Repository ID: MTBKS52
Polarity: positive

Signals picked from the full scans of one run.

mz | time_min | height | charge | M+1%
508.473 | 16.39 | 5.7e1 | - | -
534.499 | 16.39 | 5.6e1 | - | -
572.509 | 16.39 | 4.6e1 | - | -
720.704 | 16.39 | 3.6e1 | - | -
470.471 | 16.39 | 2.5e1 | - | -
748.739 | 16.39 | 2.2e1 | - | -
501.395 | 16.39 | 1.7e1 | - | -
595.580 | 16.40 | 6.8e1 | - | -
637.616 | 16.40 | 5.4e1 | - | -
487.352 | 16.40 | 3.2e1 | - | -
627.543 | 16.40 | 2.8e1 | - | -
764.714 | 16.40 | 1.7e1 | - | -
625.506 | 16.40 | 1.7e1 | - | -
565.540 | 16.41 | 7.2e1 | - | -
512.501 | 16.41 | 5.5e1 | - | -
645.601 | 16.41 | 5.2e1 | - | -
597.599 | 16.41 | 4.1e1 | - | -
714.675 | 16.41 | 3.5e1 | - | -
730.711 | 16.41 | 3.0e1 | - | -
355.271 | 16.41 | 2.3e1 | - | -
102.088 | 16.41 | 2.3e1 | - | -
542.432 | 16.41 | 1.2e1 | - | -
663.642 | 16.41 | 6.0e1 | - | -
688.655 | 16.41 | 5.6e1 | - | -
633.586 | 16.41 | 5.4e1 | - | -
631.568 | 16.41 | 5.2e1 | - | -
651.632 | 16.41 | 4.8e1 | - | -
556.574 | 16.41 | 4.4e1 | - | -
837.575 | 16.41 | 3.5e1 | - | -
184.978 | 16.41 | 3.0e1 | - | -
717.667 | 16.41 | 2.7e1 | - | -
139.988 | 16.41 | 2.5e1 | - | -
143.064 | 16.41 | 2.2e1 | - | -
430.283 | 16.41 | 1.7e1 | - | -
718.694 | 16.42 | 4.4e1 | - | -
654.588 | 16.42 | 4.2e1 | - | -
700.655 | 16.43 | 5.0e1 | - | -
523.490 | 16.43 | 4.6e1 | - | -
527.519 | 16.43 | 3.5e1 | - | -
509.470 | 16.43 | 2.4e1 | - | -
740.699 | 16.43 | 2.2e1 | - | -
729.665 | 16.43 | 1.9e1 | - | -
304.974 | 16.43 | 1.4e1 | - | -
768.708 | 16.43 | 1.2e1 | - | -
660.623 | 16.44 | 7.3e1 | - | -
546.492 | 16.44 | 6.0e1 | - | -
619.576 | 16.44 | 5.4e1 | - | -
649.616 | 16.44 | 5.3e1 | - | -
551.521 | 16.44 | 5.3e1 | - | -
556.562 | 16.44 | 5.0e1 | - | -
518.466 | 16.44 | 3.0e1 | - | -
742.672 | 16.44 | 2.6e1 | - | -
452.414 | 16.44 | 1.9e1 | - | -
686.440 | 16.44 | 1.3e1 | - | -
440.421 | 16.44 | 1.2e1 | - | -
171.147 | 16.44 | 1.2e1 | - | -
652.646 | 16.45 | 6.7e1 | - | -
656.594 | 16.45 | 5.4e1 | - | -
614.557 | 16.45 | 5.3e1 | - | -
494.462 | 16.45 | 3.9e1 | - | -
542.560 | 16.45 | 3.8e1 | - | -
573.496 | 16.45 | 3.5e1 | - | -
726.666 | 16.45 | 2.7e1 | - | -
746.742 | 16.45 | 2.3e1 | - | -
674.633 | 16.46 | 6.6e1 | - | -
635.601 | 16.46 | 5.8e1 | - | -
692.690 | 16.46 | 5.2e1 | - | -
561.507 | 16.46 | 5.2e1 | - | -
146.980 | 16.46 | 4.8e1 | - | -
694.680 | 16.46 | 4.3e1 | - | -
706.687 | 16.46 | 3.6e1 | - | -
528.533 | 16.46 | 3.0e1 | - | -
544.476 | 16.46 | 2.8e1 | - | -
507.457 | 16.46 | 2.2e1 | - | -
579.558 | 16.46 | 6.7e1 | - | -
522.496 | 16.46 | 5.7e1 | - | -
496.470 | 16.46 | 4.8e1 | - | -
469.917 | 16.46 | 2.7e1 | - | -
186.146 | 16.46 | 2.4e1 | - | -
486.489 | 16.46 | 2.3e1 | - | -
560.506 | 16.47 | 6.4e1 | - | -
567.548 | 16.47 | 6.4e1 | - | -
661.628 | 16.47 | 5.1e1 | - | -
535.497 | 16.47 | 4.5e1 | - | -
716.686 | 16.47 | 3.9e1 | - | -
752.672 | 16.47 | 2.2e1 | - | -
664.652 | 16.48 | 7.1e1 | - | -
673.625 | 16.48 | 4.4e1 | - | -
794.538 | 16.48 | 2.1e1 | - | -
149.932 | 16.48 | 1.9e1 | - | -
784.730 | 16.48 | 1.7e1 | - | -
658.616 | 16.49 | 7.1e1 | - | -
534.499 | 16.49 | 6.2e1 | - | -
672.625 | 16.49 | 6.0e1 | - | -
704.680 | 16.49 | 5.1e1 | - | -
706.708 | 16.49 | 3.9e1 | - | -
521.489 | 16.49 | 3.8e1 | - | -
338.341 | 16.49 | 3.4e1 | - | -
341.261 | 16.49 | 2.4e1 | - | -
574.511 | 16.50 | 6.5e1 | - | -
